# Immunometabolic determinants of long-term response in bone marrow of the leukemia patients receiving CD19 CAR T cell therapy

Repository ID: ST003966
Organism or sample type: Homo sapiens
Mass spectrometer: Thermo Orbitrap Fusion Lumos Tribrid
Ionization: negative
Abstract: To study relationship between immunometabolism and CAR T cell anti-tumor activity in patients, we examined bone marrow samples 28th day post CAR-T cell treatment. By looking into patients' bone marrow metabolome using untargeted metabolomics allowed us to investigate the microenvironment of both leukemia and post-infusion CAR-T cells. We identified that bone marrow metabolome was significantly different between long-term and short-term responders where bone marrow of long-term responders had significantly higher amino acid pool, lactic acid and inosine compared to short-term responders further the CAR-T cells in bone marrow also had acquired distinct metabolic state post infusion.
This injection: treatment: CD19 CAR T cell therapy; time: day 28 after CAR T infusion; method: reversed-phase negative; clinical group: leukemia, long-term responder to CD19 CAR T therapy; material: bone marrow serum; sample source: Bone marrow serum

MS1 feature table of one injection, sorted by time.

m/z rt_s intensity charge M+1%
157.0277 66 6.0e5 - -
365.0740 66 5.2e5 - -
260.0893 66 3.6e5 - -
159.8791 66 3.4e5 - -
423.0333 66 2.1e5 - -
161.8761 66 2.0e5 - -
258.9828 66 1.9e5 - -
159.0248 66 1.7e5 - -
175.8498 66 1.6e5 - -
368.0600 67 6.7e5 1 11
390.0421 67 3.6e5 - -
130.0625 67 2.0e5 - -
412.0243 67 1.9e5 - -
157.0371 67 1.9e5 - -
243.7557 67 9.6e5 - -
239.7611 67 7.4e5 - -
245.7529 67 2.5e5 - -
250.9477 67 2.5e5 - -
308.9066 67 2.0e5 - -
252.9448 67 1.9e5 - -
366.8653 67 1.8e5 - -
197.8167 68 5.4e5 - -
368.8623 68 2.1e5 - -
310.9037 68 1.9e5 - -
259.8953 68 1.7e5 - -
296.0872 68 7.8e5 - -
425.0820 68 7.8e5 1 17
354.0460 68 3.8e5 - -
447.0640 68 3.3e5 - -
469.0456 68 1.9e5 - -
124.9917 68 1.8e5 - -
211.8313 69 2.4e5 - -
160.0620 69 1.9e5 - -
105.0195 70 4.4e5 - -
121.0447 70 2.6e5 - -
256.0599 70 2.2e5 - -
176.8372 70 7.9e5 1 9
209.8089 70 7.8e5 - -
207.8119 70 6.0e5 - -
539.1399 70 5.8e5 1 24
211.8060 70 4.3e5 - -
175.8402 70 2.6e5 - -
275.0891 70 1.7e5 - -
347.0760 70 1.7e5 - -
162.9784 71 1.0e6 - -
191.0568 71 8.5e5 1 9
161.8503 71 6.9e5 - -
132.9006 71 6.3e5 - -
203.8445 71 4.2e5 - -
164.9754 71 3.5e5 - -
154.8692 71 3.2e5 - -
149.0460 71 3.2e5 - -
173.8432 71 3.0e5 - -
197.7943 71 2.0e5 - -
229.8848 71 1.8e5 - -
209.0670 71 1.8e5 - -
287.9268 71 1.7e5 - -
249.0153 71 1.7e5 - -
308.0996 71 5.3e5 1 14
196.8434 71 2.7e5 - -
366.0581 71 2.7e5 - -
125.0182 72 3.6e5 - -
264.0585 72 1.7e5 - -
256.9914 73 1.7e5 - -
173.0936 73 6.3e5 - -
316.7081 73 2.6e5 1 13
154.8988 73 2.6e5 - -
227.1043 74 4.9e5 - -
156.8662 74 2.1e5 - -
166.8362 74 2.0e5 - -
164.8396 75 4.1e5 - -
146.8671 75 2.0e5 - -
171.8476 75 1.7e5 - -
138.8756 75 1.6e5 - -
152.8805 75 3.6e5 - -
124.9917 75 2.8e5 - -
154.8770 75 2.4e5 - -
152.9962 75 2.3e5 - -
196.8433 75 1.8e5 - -
144.8700 75 1.8e5 - -
632.2061 76 6.5e5 1 24
290.0887 76 3.9e5 - -
178.8792 77 1.0e6 - -
180.8762 77 7.6e5 - -
174.8874 77 4.9e5 - -
413.6508 77 3.7e5 - -
144.0669 77 3.5e5 - -
411.6539 77 3.4e5 - -
150.8842 77 3.4e5 - -
154.9285 77 3.2e5 - -
300.0400 77 3.2e5 - -
162.8423 77 3.0e5 - -
176.8843 77 2.7e5 - -
415.6479 77 2.5e5 - -
441.6822 77 2.2e5 - -
439.6853 77 2.2e5 - -
154.9190 77 1.9e5 - -
287.0526 77 1.7e5 - -
132.0304 77 2.3e5 - -
175.0363 78 1.8e5 - -
176.9938 78 2.8e5 - -
151.0073 78 1.8e5 - -
241.7938 78 1.6e5 - -
188.9079 79 8.7e5 - -
225.8976 79 6.3e5 - -
190.9050 79 4.1e5 - -
247.0938 79 2.5e5 - -
162.9087 79 2.1e5 - -
369.0057 79 4.0e5 1 14
160.9129 79 2.2e5 - -
227.8946 79 2.0e5 - -
215.8687 80 1.2e6 - -
254.9818 80 4.7e5 - -
190.9732 80 3.9e5 - -
212.9549 80 3.5e5 - -
270.9134 80 1.8e5 - -
217.8657 80 8.1e5 - -
275.0886 80 4.1e5 1 13
297.0707 80 1.7e5 - -
221.9027 80 1.7e5 - -
255.8224 81 1.2e6 - -
153.8687 81 1.2e6 - -
155.8659 81 7.6e5 - -
446.1534 81 5.4e5 - -
303.9213 81 5.2e5 - -
259.8163 81 3.7e5 - -
305.9183 81 3.7e5 - -
339.8978 81 2.1e5 - -
341.8948 81 2.1e5 - -
243.9000 81 1.9e5 - -
354.0920 81 1.7e5 - -
468.1351 81 1.7e5 - -
288.9576 81 8.2e5 - -
258.0026 81 5.4e5 1 13
135.8948 81 4.5e5 - -
332.1101 81 4.5e5 1 13
325.9901 81 2.1e5 - -
156.8956 81 1.9e5 - -
253.9914 81 1.8e5 - -
250.9839 82 8.4e5 - -
207.0444 82 5.8e5 - -
115.9208 82 4.9e5 1 9
122.8942 82 4.9e5 - -
115.0038 82 4.8e5 - -
112.0405 82 2.9e5 - -
277.0638 82 2.4e5 - -
126.8811 82 2.3e5 - -
240.0366 82 2.3e5 - -
341.1474 82 2.2e5 - -
336.0189 82 2.2e5 - -
259.0155 82 2.1e5 - -
161.8572 82 2.1e5 - -
222.0259 82 2.0e5 - -
273.2091 82 1.9e5 - -
242.0326 82 1.8e5 - -
172.8679 82 1.7e5 - -
124.8913 82 1.7e5 - -
266.0359 82 1.7e5 - -
251.9942 82 1.6e5 - -
282.9680 82 1.6e5 - -
348.1681 82 9.1e5 1 13
124.1219 82 8.3e5 - -
117.9287 82 6.6e5 - -
141.9126 82 4.7e5 - -
394.1735 82 4.0e5 - -
347.1551 82 3.9e5 1 12
338.1394 82 3.9e5 - -
427.2920 82 3.8e5 - -
473.2973 82 3.6e5 - -
357.1838 82 3.3e5 - -
232.0546 82 3.1e5 - -
100.9337 82 2.9e5 - -
252.0609 82 2.9e5 - -
260.0233 82 2.8e5 - -
215.0268 82 2.7e5 - -
170.8709 82 2.6e5 - -
249.9946 82 2.6e5 - -
270.0520 82 2.3e5 - -
123.9020 82 2.3e5 - -
276.0647 82 2.3e5 - -
225.0546 82 1.9e5 - -
346.0475 82 1.8e5 - -
304.1783 82 1.7e5 - -
340.1179 83 4.2e5 - -
123.9465 83 3.9e5 - -
250.0653 83 3.1e5 - -
114.9342 83 2.6e5 - -
465.2470 83 2.3e5 - -
419.2419 83 2.1e5 - -
102.9569 83 1.8e5 - -
330.0892 83 1.6e5 - -
276.9131 84 6.1e5 - -
278.9101 84 5.8e5 - -
259.9811 84 5.0e5 - -
267.1098 84 3.7e5 - -
242.9336 84 2.4e5 - -
164.9274 84 2.4e5 - -
270.0099 84 7.1e5 - -
240.9367 84 3.6e5 - -
261.9781 84 2.1e5 - -
280.9072 84 1.9e5 - -
183.8484 85 5.9e5 - -
157.9010 85 5.0e5 - -
673.2314 85 4.6e5 1 25
185.8454 85 3.7e5 - -
144.9675 85 3.3e5 - -
148.8796 85 2.3e5 - -
249.9524 85 2.0e5 - -
228.8461 85 8.2e5 - -
230.8430 85 5.1e5 - -
217.0830 85 4.3e5 - -
176.8750 85 4.2e5 - -
132.9179 85 2.6e5 - -
278.8286 85 2.3e5 - -
241.8237 85 2.1e5 - -
184.0980 85 1.9e5 - -
126.0197 85 1.9e5 - -
128.0354 85 1.7e5 - -
127.8703 86 7.1e5 - -
222.8112 86 5.3e5 - -
135.9021 86 3.5e5 - -
239.0651 86 2.5e5 - -
153.0307 86 6.9e5 - -
301.0211 86 4.8e5 - -
187.1089 86 3.5e5 - -
166.0181 86 3.3e5 - -
311.0499 86 2.5e5 - -
146.0823 87 5.6e5 - -
351.0570 87 5.2e5 1 11
125.8732 87 1.0e6 - -
217.8656 87 9.8e5 - -
188.9077 87 8.7e5 - -
225.8974 87 8.6e5 - -
172.9372 87 4.1e5 - -
174.9562 87 3.7e5 - -
161.8500 87 3.6e5 - -
163.8471 87 3.6e5 - -
190.9047 87 3.5e5 - -
227.8945 87 3.3e5 - -
114.9517 87 2.6e5 - -
160.9128 87 2.6e5 - -
197.9024 87 2.0e5 - -
200.9332 87 1.8e5 - -
203.8444 87 1.8e5 - -
144.9235 87 1.7e5 - -
206.9727 87 1.7e5 - -
219.8626 87 1.7e5 - -
180.9734 87 1.7e5 - -
219.8455 88 5.2e5 - -
170.9415 88 4.0e5 - -
145.9309 88 3.9e5 - -
281.0545 88 3.6e5 - -
221.8425 88 3.5e5 - -
196.9412 88 2.6e5 - -
197.9402 88 2.2e5 - -
162.8936 88 1.8e5 - -
235.0085 88 9.3e5 - -
320.9594 88 8.1e5 - -
306.9382 88 6.4e5 - -
414.9902 88 6.4e5 - -
245.0780 88 6.3e5 - -
310.9307 88 3.8e5 - -
116.0354 88 3.7e5 - -
291.0836 88 2.7e5 - -
327.8629 88 2.6e5 - -
329.8599 88 2.5e5 - -
246.9615 88 2.5e5 - -
342.9412 88 2.5e5 - -
292.8940 88 2.5e5 - -
386.2159 88 2.1e5 - -
256.9904 88 1.7e5 - -
318.9801 89 8.3e5 - -
424.9457 89 6.3e5 - -
166.0139 89 5.5e5 - -
119.0349 89 5.3e5 - -
267.9461 89 4.8e5 - -
456.9567 89 4.4e5 - -
379.0133 89 4.4e5 - -
423.9379 89 4.1e5 - -
286.9704 89 4.1e5 - -
416.9862 89 2.8e5 - -
419.0022 89 2.7e5 - -
454.2037 90 1.1e6 - -
264.9884 90 7.4e5 - -
373.0262 90 6.3e5 - -
476.1853 90 6.3e5 - -
254.9816 90 6.0e5 - -
561.1800 90 5.3e5 - -
345.9410 90 4.7e5 - -
248.9357 90 4.5e5 - -
165.0058 90 3.2e5 - -
278.1245 90 3.2e5 - -
196.1430 90 3.2e5 - -
178.2954 90 2.9e5 - -
264.9518 90 2.6e5 - -
187.0725 90 2.5e5 - -
257.0164 90 1.8e5 - -
187.0420 90 1.1e6 - -
325.0417 90 9.3e5 - -
503.0151 90 8.0e5 1 23
372.0239 90 7.8e5 - -
389.0059 90 7.7e5 - -
390.0054 90 7.5e5 - -
421.9784 90 7.1e5 - -
174.0408 90 4.7e5 - -
420.1236 90 4.1e5 - -
225.0629 90 3.9e5 - -
188.9495 90 3.7e5 - -
224.0235 90 3.2e5 - -
524.9969 90 3.1e5 - -
304.9353 90 3.0e5 - -
197.0681 90 2.9e5 - -
303.9364 90 2.8e5 - -
300.9374 90 2.6e5 - -
136.0283 90 2.5e5 - -
341.0052 90 2.3e5 - -
432.9896 90 2.1e5 - -
308.9378 90 2.0e5 - -
116.0717 90 1.9e5 - -
302.9358 90 1.8e5 - -
305.9367 90 1.8e5 - -
187.9778 91 6.0e5 - -
240.9836 91 5.6e5 - -
229.9723 91 5.6e5 - -
155.9521 91 5.2e5 - -
234.9147 91 3.9e5 - -
123.9465 91 3.6e5 - -
173.9626 91 3.3e5 - -
247.0449 91 3.2e5 - -
232.9139 91 2.4e5 - -
228.9161 91 2.4e5 - -
368.9942 91 2.3e5 - -
186.0457 91 2.2e5 - -
287.9575 91 2.1e5 - -
257.0280 91 2.0e5 - -
241.9738 91 2.0e5 - -
406.9965 91 2.0e5 - -
236.9168 91 1.7e5 - -
311.0095 91 7.9e5 - -
203.0142 91 7.1e5 - -
312.0087 91 7.0e5 - -
263.0085 91 6.3e5 - -
269.0878 91 5.9e5 - -
343.9814 91 5.5e5 - -
266.9830 91 4.9e5 - -
267.9821 91 4.6e5 - -
455.9483 91 4.4e5 - -
232.9755 91 4.3e5 - -
332.9914 91 4.1e5 - -
402.9743 91 4.1e5 - -
333.9908 91 3.8e5 - -
171.9469 91 3.4e5 - -
348.1021 91 3.4e5 - -
464.9641 91 2.8e5 1 29
307.0351 91 2.7e5 - -
558.9666 91 2.7e5 - -
227.9733 91 2.4e5 - -
234.9758 91 2.3e5 - -
386.8438 91 2.2e5 - -
411.9693 91 2.1e5 - -
241.9830 91 2.0e5 - -
536.9855 91 1.6e5 - -
125.8732 92 1.2e6 - -
159.8602 92 1.0e6 - -
160.8422 92 1.0e6 - -
162.8392 92 1.0e6 - -
127.8703 92 8.5e5 - -
201.8021 92 6.0e5 - -
147.0300 92 5.8e5 - -
392.9453 92 5.4e5 1 16
259.8162 92 5.1e5 - -
318.9608 92 4.4e5 - -
223.9182 92 4.3e5 - -
178.9205 92 4.1e5 - -
233.9469 92 4.1e5 - -
205.8397 92 4.0e5 - -
207.8368 92 3.8e5 - -
447.0006 92 3.6e5 - -
219.8455 92 3.5e5 - -
217.8834 92 2.9e5 - -
169.8994 92 2.5e5 - -
486.9459 92 2.4e5 - -
211.8939 92 1.8e5 - -
208.9737 92 1.7e5 - -
362.8909 92 1.7e5 - -
228.9423 92 1.7e5 - -
258.9495 93 1.0e6 1 10
114.0272 93 4.4e5 - -
151.0071 93 4.4e5 - -
164.8363 93 3.0e5 - -
218.9823 93 1.9e5 - -
359.9701 93 9.4e5 1 13
441.0073 93 6.5e5 1 26
337.9881 93 6.3e5 - -
329.0406 93 4.3e5 - -
122.8942 93 3.2e5 - -
112.0145 93 3.2e5 - -
385.0552 93 2.9e5 - -
276.9824 93 2.0e5 - -
168.9622 93 1.7e5 - -
